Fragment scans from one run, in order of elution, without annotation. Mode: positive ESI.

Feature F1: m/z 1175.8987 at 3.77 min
755.5688, 100.0
817.5950, 23.9
816.5923, 16.8
681.5287, 7.0
1113.8707, 6.3
663.5230, 5.9
815.5900, 4.6
757.5557, 3.7
1175.9141, 3.2
458.2843, 3.2
1113.9163, 2.6
457.2761, 2.5
459.2862, 2.4
415.2696, 2.3
756.5547, 2.2

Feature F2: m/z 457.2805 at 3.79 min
323.2248, 100.0
457.2838, 83.6
341.2369, 10.9
397.2628, 8.3

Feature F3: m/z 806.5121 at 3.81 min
806.5220, 100.0
448.2141, 67.3
770.5471, 20.3
181.9532, 13.3
789.5355, 10.5
678.5004, 7.3
338.2026, 5.0
412.2410, 3.8
691.6598, 3.3
752.5457, 3.0
341.3080, 3.0
549.2983, 2.7
696.4966, 2.6
752.5231, 2.4
413.3259, 2.2
755.5540, 2.0
448.3663, 2.0
431.3357, 1.9

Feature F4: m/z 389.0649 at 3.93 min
195.0361, 100.0
116.9683, 29.4
371.0546, 18.8
389.0645, 6.2
134.9785, 4.4
152.9891, 2.3

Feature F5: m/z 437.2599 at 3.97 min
256.9647, 100.0
59.0633, 62.4
419.2493, 31.7
195.0377, 27.7
316.9878, 22.9
101.1200, 21.0
274.9724, 20.9
100.1096, 20.4
389.2260, 20.3
389.2455, 20.3
278.2112, 19.4
420.2476, 19.0
374.2729, 16.0
295.1995, 15.5
250.2070, 14.7
149.0209, 12.6
377.1981, 12.5
279.2091, 11.6

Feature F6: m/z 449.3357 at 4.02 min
59.0626, 100.0
449.3375, 81.9
414.3283, 17.6
195.0333, 7.8
368.3397, 7.3
255.0035, 6.7
116.9670, 3.1
431.0225, 2.6
387.3078, 2.4
372.9903, 2.4
310.9921, 2.2
300.9374, 2.2

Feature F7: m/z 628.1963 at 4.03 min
371.1007, 100.0
355.0702, 86.0
628.1933, 58.2
445.1192, 31.4
223.0630, 25.0
266.9989, 22.4
281.0499, 20.9
341.0181, 17.7
429.0873, 16.1
593.1586, 9.1
297.0828, 8.8
207.0337, 7.1
611.1652, 6.3
241.0743, 3.7
73.0474, 2.9
611.3013, 2.8
568.2886, 2.6
577.1254, 2.3

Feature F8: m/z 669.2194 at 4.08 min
669.2143, 100.0
59.0625, 21.8
195.0307, 5.5
548.9574, 3.8
279.0941, 2.9
471.2750, 2.8
652.5167, 2.4
608.2056, 2.3
573.1876, 2.2
503.2032, 2.1
501.2833, 2.1
390.9647, 2.1
451.2769, 2.0
422.8375, 1.9
609.1475, 1.7
475.3453, 1.5
441.9934, 1.5
431.2384, 1.5

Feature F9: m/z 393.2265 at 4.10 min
149.0243, 100.0
150.0262, 77.4
151.0291, 46.7
169.0376, 18.5
168.0359, 14.9
167.0345, 11.4
281.1648, 7.1
272.9565, 7.0
121.0308, 7.0
212.9154, 6.5
195.0326, 5.9
280.1628, 5.9
59.0619, 4.9
194.9128, 4.4
57.0725, 4.1
232.9810, 3.9
212.9323, 3.7
314.9360, 3.4

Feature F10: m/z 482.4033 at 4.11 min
441.3359, 100.0
283.1756, 60.9
465.3756, 29.6
133.0842, 20.2
89.0622, 15.5
465.4568, 12.3
195.0374, 10.3
177.1147, 9.8
423.3025, 9.1
369.3441, 7.3
422.3877, 6.5
422.2978, 5.2
323.2314, 4.6
282.2812, 4.3
465.4126, 4.1
133.0958, 3.9
394.4023, 3.8
283.0536, 3.2

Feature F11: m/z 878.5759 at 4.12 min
878.5772, 100.0
749.4182, 16.5
527.2958, 16.0
693.3556, 13.5
731.4105, 12.2
619.2852, 9.6
637.3187, 8.9
471.2354, 8.7
637.2896, 7.9
415.1773, 6.3
581.2328, 5.1
675.3500, 5.0
563.2178, 4.4
861.5291, 3.5
583.3556, 3.4
805.4808, 3.2
787.4707, 3.1
843.5540, 2.6

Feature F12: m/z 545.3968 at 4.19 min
415.3353, 100.0
545.3995, 66.3
527.3938, 28.2
338.3022, 25.3
527.3784, 18.5
149.0725, 9.4
59.0629, 8.0
338.3208, 7.1
261.1212, 3.7
131.0627, 2.6

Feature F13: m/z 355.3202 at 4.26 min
338.3360, 100.0
338.3489, 57.5
59.0639, 47.8
267.0047, 29.1
103.0755, 19.9
101.0991, 14.3
176.1339, 14.2
337.1017, 13.1
104.0788, 10.9
57.0743, 5.4
152.0582, 4.4

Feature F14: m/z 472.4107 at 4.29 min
472.4123, 100.0
59.0624, 35.7
413.2665, 22.9
352.2548, 16.7
100.1118, 16.0
412.3882, 7.2
341.3047, 6.6
455.2565, 6.3
369.2922, 5.1
338.2051, 4.9
149.0228, 3.6
111.0274, 0.9

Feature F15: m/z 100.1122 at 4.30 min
55.0571, 100.0
83.0872, 71.5
100.1143, 56.7
53.0413, 4.1

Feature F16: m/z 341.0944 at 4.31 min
341.0939, 100.0
165.0707, 8.7
324.2979, 8.4
229.0366, 7.1
259.0646, 4.3
228.0909, 4.0
304.9010, 3.5
280.9395, 3.4
59.0620, 3.1
233.0294, 3.1
175.0126, 2.6
67.0573, 1.6

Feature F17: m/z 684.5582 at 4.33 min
684.5582, 100.0
667.5301, 23.3
341.0187, 3.7
429.0877, 3.5
624.3108, 2.8
365.2285, 2.7
667.3757, 2.2
133.0870, 2.2
587.4272, 2.1
293.1685, 1.9
266.9986, 1.9
59.0637, 1.8
355.0682, 1.8
415.2528, 1.7
281.0601, 1.4
643.2955, 1.2
341.3492, 1.0
221.0818, 0.8

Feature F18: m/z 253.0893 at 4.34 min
195.0358, 100.0
116.9682, 64.8
59.0628, 39.5
253.0891, 9.5
134.9785, 5.9
152.9901, 2.7
88.9377, 2.3

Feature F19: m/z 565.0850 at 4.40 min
371.0547, 100.0
195.0365, 29.0
329.0069, 8.9
311.0019, 7.6
424.3845, 7.0
268.9481, 6.9
565.0786, 4.1
116.9681, 4.1
353.0370, 3.6
424.3994, 2.5

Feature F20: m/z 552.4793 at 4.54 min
552.4808, 100.0
535.4524, 47.6
177.1103, 10.8
133.0852, 7.0
535.4797, 6.7
283.1782, 4.3
215.0836, 2.8
159.0760, 2.4
89.0588, 2.1
111.1146, 2.0
100.1134, 1.6
179.1075, 1.3
73.0656, 1.2
517.3435, 1.1

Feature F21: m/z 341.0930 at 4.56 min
341.0970, 100.0
152.0601, 13.0
324.3280, 7.9
69.0705, 4.4
165.0699, 3.4
181.0638, 2.4
57.0762, 2.0
84.0911, 1.6
304.8958, 1.5
135.1233, 1.0
91.0532, 0.8

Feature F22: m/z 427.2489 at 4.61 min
427.2531, 100.0
179.0011, 23.7
164.9865, 13.5
247.0630, 9.2
261.0833, 4.6
194.9945, 4.2
329.1465, 3.0
88.0764, 3.0
180.9795, 2.2
263.0542, 1.5
265.0854, 1.4
89.0851, 1.1
247.0884, 1.0
135.0363, 1.0
192.9823, 0.9
324.3262, 0.8
217.0093, 0.6
213.0152, 0.6

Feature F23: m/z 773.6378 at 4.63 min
436.3107, 100.0
773.6370, 70.8
376.2873, 14.1
184.0737, 3.9
419.3149, 3.8
394.2959, 2.4

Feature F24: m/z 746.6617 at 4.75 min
409.3297, 100.0
360.3231, 41.9
746.6579, 13.3
184.0740, 3.4
605.5594, 2.6

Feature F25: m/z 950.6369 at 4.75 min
950.6321, 100.0
765.4196, 14.6
709.3552, 13.4
821.4812, 13.0
259.1702, 9.6
621.3105, 9.5
803.4756, 7.0
691.3516, 6.4
747.4103, 4.7
599.3550, 4.4
859.5350, 4.3
543.2978, 3.6
877.5325, 3.4
915.5959, 2.9
841.5206, 1.7
638.3316, 1.7
655.4214, 1.3
415.1736, 1.3

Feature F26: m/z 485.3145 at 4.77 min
351.2564, 100.0
485.3145, 81.7
425.2921, 20.9
369.2645, 9.4
425.3212, 3.0

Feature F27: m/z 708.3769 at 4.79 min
708.3768, 100.0
621.3093, 13.7
88.0770, 10.6
509.1835, 1.9
565.2461, 1.4
643.2897, 0.7
706.1182, 0.5

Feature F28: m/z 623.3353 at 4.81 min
511.1898, 100.0
567.2537, 77.8
510.1883, 48.9
455.1301, 20.3
566.2493, 17.0
454.1264, 16.8
223.0524, 14.4
280.1189, 12.4
336.1811, 11.7
224.0549, 11.1
279.1146, 10.5
337.1836, 9.7
272.2089, 7.9
335.1770, 7.8
281.1221, 7.2
273.2114, 6.2
453.1234, 6.2
225.0581, 5.9

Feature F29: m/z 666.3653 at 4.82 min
666.3671, 100.0
621.3098, 85.4
509.1818, 11.5
565.2438, 7.0
433.1563, 3.0
453.1324, 2.7
279.1133, 2.3

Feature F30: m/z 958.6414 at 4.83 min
621.3096, 100.0
958.6398, 47.2
565.2435, 10.4
509.1832, 8.8
335.1776, 2.6

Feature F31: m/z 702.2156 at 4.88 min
702.2123, 100.0
355.0693, 67.3
371.1011, 62.8
643.2922, 55.0
429.0884, 44.8
644.2945, 40.7
445.1201, 39.6
341.0175, 29.3
281.0509, 19.3
223.0637, 13.8
667.1732, 13.0
266.9989, 12.2
297.0826, 10.1
207.0324, 4.1
519.1373, 3.3
315.0949, 2.8
685.1886, 2.4
503.1077, 2.2

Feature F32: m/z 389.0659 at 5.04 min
195.0355, 100.0
116.9677, 29.3
371.0547, 18.7
389.0641, 6.6
134.9780, 4.4
152.9885, 2.1

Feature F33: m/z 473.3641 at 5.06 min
195.0356, 100.0
279.0927, 51.3
237.0846, 39.6
116.9683, 21.5
455.3414, 11.2
455.3658, 11.2
59.0616, 7.9
437.3656, 7.8
413.0723, 5.7
438.3809, 5.2
279.1638, 5.2
293.0034, 4.8
456.4173, 4.6
313.2642, 3.3
438.3100, 2.6
134.9824, 2.5
413.1240, 2.5
117.0372, 2.3

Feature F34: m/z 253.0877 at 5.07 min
195.0363, 100.0
116.9684, 74.5
59.0629, 45.4
253.0905, 9.8
134.9788, 6.4
152.9883, 3.8
114.9522, 3.7
88.9376, 2.9

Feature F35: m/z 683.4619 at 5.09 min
683.4666, 100.0
623.3227, 11.0
545.2912, 8.6
493.3835, 6.5
59.0631, 6.4
545.3983, 5.1
494.3824, 1.6

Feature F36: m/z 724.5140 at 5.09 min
683.2256, 100.0
724.5077, 87.3
625.4006, 51.0
100.1122, 48.5
83.0872, 18.6
59.0625, 11.8

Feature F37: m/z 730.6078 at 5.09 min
730.6043, 100.0
339.2910, 13.4
59.0628, 11.2
392.2968, 10.3
589.5518, 5.2
184.0872, 2.6
589.5831, 2.3
184.0735, 2.3

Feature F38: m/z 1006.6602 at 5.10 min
1006.6624, 100.0
821.4446, 17.7
765.3855, 13.8
653.2582, 9.9
709.3149, 9.8
944.4560, 7.1
747.3732, 3.0
599.3082, 2.8
487.1916, 2.8
803.4424, 2.8
655.3826, 2.7
946.4902, 2.7
691.2999, 2.5
709.3522, 2.5
635.2501, 2.2
877.5032, 2.2
944.4996, 1.9
543.2561, 1.9

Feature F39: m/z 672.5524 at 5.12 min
672.5542, 100.0
432.3104, 26.1
655.4501, 13.3
521.3767, 6.4
414.2971, 5.6
353.2476, 3.9
520.3688, 3.8
619.5170, 3.5
503.3619, 3.4
386.2927, 3.3
335.2375, 3.2
396.2849, 2.4
559.0792, 2.4
307.2344, 2.2
547.0344, 2.1
325.2496, 1.9
287.2128, 1.9
385.2946, 1.9

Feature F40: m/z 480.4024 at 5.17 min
480.4016, 100.0
445.3659, 25.0
439.3527, 20.3
445.3851, 9.4
281.0530, 7.7
427.3605, 6.1
207.0321, 5.1
174.1495, 4.9
100.1155, 3.3
339.2881, 3.1
372.9722, 2.9
297.0865, 2.6
463.3685, 2.4
195.0314, 2.1
195.0438, 1.6
339.3052, 1.4
139.0756, 1.3
217.1188, 1.1

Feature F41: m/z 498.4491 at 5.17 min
498.4510, 100.0
372.9735, 26.7
344.9380, 9.0
85.0293, 6.2
399.2602, 4.6
316.9019, 4.1
390.9830, 3.0
337.2727, 2.8
481.4973, 2.5
410.4371, 2.3
133.0836, 1.3
57.0782, 0.9
439.3857, 0.8

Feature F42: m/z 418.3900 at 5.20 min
383.3496, 100.0
401.3627, 48.3
309.3135, 16.6
327.3241, 13.9
256.9658, 8.3
57.0746, 5.0
71.0865, 4.7
109.1013, 4.4
383.3016, 4.1
365.3193, 3.6
159.0998, 3.6
97.0993, 3.5
85.1029, 3.0
358.2498, 2.7
83.0866, 2.6
291.3015, 2.4

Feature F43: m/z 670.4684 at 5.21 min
653.4380, 100.0
519.3680, 96.2
670.4625, 63.6
385.2908, 43.0
501.3545, 32.5
119.0847, 23.6
239.2352, 15.7
367.2913, 5.9
653.3848, 5.5
95.0862, 2.7
135.0795, 2.3
81.0699, 2.1

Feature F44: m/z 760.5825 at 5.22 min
575.5010, 100.0
760.5800, 70.4
184.0725, 14.6

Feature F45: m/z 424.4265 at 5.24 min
59.0628, 100.0
424.4235, 88.1
407.3457, 31.7
149.0242, 19.5
239.1531, 19.3
100.1103, 7.9
226.9878, 3.9
83.0863, 3.6
153.0020, 3.2
133.0859, 3.0
295.1566, 2.3

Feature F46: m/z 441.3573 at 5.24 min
441.3603, 100.0
339.2815, 83.1
383.3014, 58.9
383.3159, 37.8
201.1092, 32.0
358.3732, 28.5
100.1096, 25.1
59.0634, 23.1
340.9199, 9.2
315.1459, 8.9
277.0565, 8.3

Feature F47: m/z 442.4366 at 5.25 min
59.0619, 100.0
442.4319, 44.6
297.3003, 2.8
425.2949, 2.5
383.3011, 2.4

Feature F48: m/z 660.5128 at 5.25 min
184.0725, 100.0
195.0386, 3.0

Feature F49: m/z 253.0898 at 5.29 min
195.0364, 100.0
116.9683, 74.8
59.0626, 33.9
253.0900, 11.1
134.9790, 5.1
114.9526, 3.0
88.9377, 2.8
152.9880, 2.7

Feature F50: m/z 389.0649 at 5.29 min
195.0360, 100.0
116.9680, 31.0
371.0539, 19.9
389.0612, 7.4
134.9785, 3.8

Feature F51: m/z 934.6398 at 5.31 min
934.6387, 100.0
749.4261, 35.1
693.3624, 23.5
527.3000, 19.8
637.3004, 16.7
731.4163, 16.1
805.4883, 12.5
471.2383, 12.3
581.2384, 11.4
675.3530, 10.7
415.1747, 9.0
619.2902, 7.0
563.2272, 6.0
639.4252, 4.7
583.3625, 4.5
861.5511, 4.3
787.4747, 4.0
843.5370, 2.4

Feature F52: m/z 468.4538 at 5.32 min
59.0614, 100.0
468.4479, 89.2
451.3661, 60.6
283.1712, 53.4
451.4825, 35.3
451.3389, 25.2
133.0834, 21.9
89.0621, 13.4
131.0690, 8.2
89.0688, 4.5
177.1134, 3.2

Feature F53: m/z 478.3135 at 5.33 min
478.3184, 100.0
433.3417, 26.7
100.1118, 26.0
195.0359, 11.2
59.0631, 10.4
88.0745, 10.2
314.9918, 6.8
196.0372, 6.7
281.0514, 6.5
461.4499, 6.2
461.2740, 6.2
223.0542, 5.7
355.0757, 5.4
83.0921, 4.4
116.9662, 4.2
308.9989, 3.4
60.0630, 2.2
443.2425, 2.0

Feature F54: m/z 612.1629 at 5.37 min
355.0699, 100.0
612.1640, 98.7
281.0506, 92.2
297.0818, 77.4
223.0664, 27.5
595.1373, 23.4
207.0317, 22.7
371.1020, 20.6
299.0620, 17.7
267.0044, 11.2
487.0427, 9.1
184.0738, 8.8
373.0714, 7.9
590.4628, 6.6
608.4628, 5.1
577.2001, 4.9
471.0708, 4.5
225.0378, 4.1

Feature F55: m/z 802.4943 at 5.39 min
608.4631, 100.0
184.0741, 12.0
590.4535, 4.1

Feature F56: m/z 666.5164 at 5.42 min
608.4612, 100.0
666.5156, 18.6
649.3463, 8.8
184.0739, 7.0
590.4459, 6.6
571.3842, 4.5
621.3150, 3.1
336.9549, 3.1

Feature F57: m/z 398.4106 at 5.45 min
59.0626, 100.0
398.4059, 34.7
340.3575, 16.7

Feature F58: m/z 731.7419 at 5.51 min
366.3743, 100.0
731.7344, 48.6
184.0727, 26.7
349.3516, 13.5
655.5421, 6.9
339.2847, 5.4
331.3354, 4.5
714.5250, 4.1
340.2874, 3.9
511.4938, 3.7
59.0634, 3.2
493.4762, 3.0
655.5134, 2.8
696.5318, 2.7
694.5567, 2.6
694.5330, 2.2
265.2679, 2.1
264.2719, 2.1

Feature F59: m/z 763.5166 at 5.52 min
578.5175, 100.0
184.0749, 45.8
111.0928, 37.8
705.5164, 33.1
705.5513, 24.4
577.5067, 21.2
185.0786, 12.0
195.0390, 11.4
186.0736, 10.3
746.5623, 8.1
746.5854, 8.1
562.3840, 7.8
371.0779, 7.6
308.2991, 5.2
396.1800, 3.9
371.0561, 3.8

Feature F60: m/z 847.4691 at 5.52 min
847.4789, 100.0
195.0357, 63.3
750.5833, 44.1
662.6135, 24.9
830.5482, 7.2
401.1949, 7.0
576.5016, 4.8
116.9683, 4.5
723.5519, 2.3
661.6042, 2.1
830.5141, 2.0
787.4647, 1.9
587.5222, 1.9
750.6293, 1.9
587.5423, 1.8
585.5323, 1.6
789.6450, 1.5
760.4178, 1.5

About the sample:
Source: Mus musculus
Material: sciatic nerve
Time: 36 weeks of age
Method: QTOF positive mode
Treatment: control diet
Genotype: wild type
Strain: BTBR
Data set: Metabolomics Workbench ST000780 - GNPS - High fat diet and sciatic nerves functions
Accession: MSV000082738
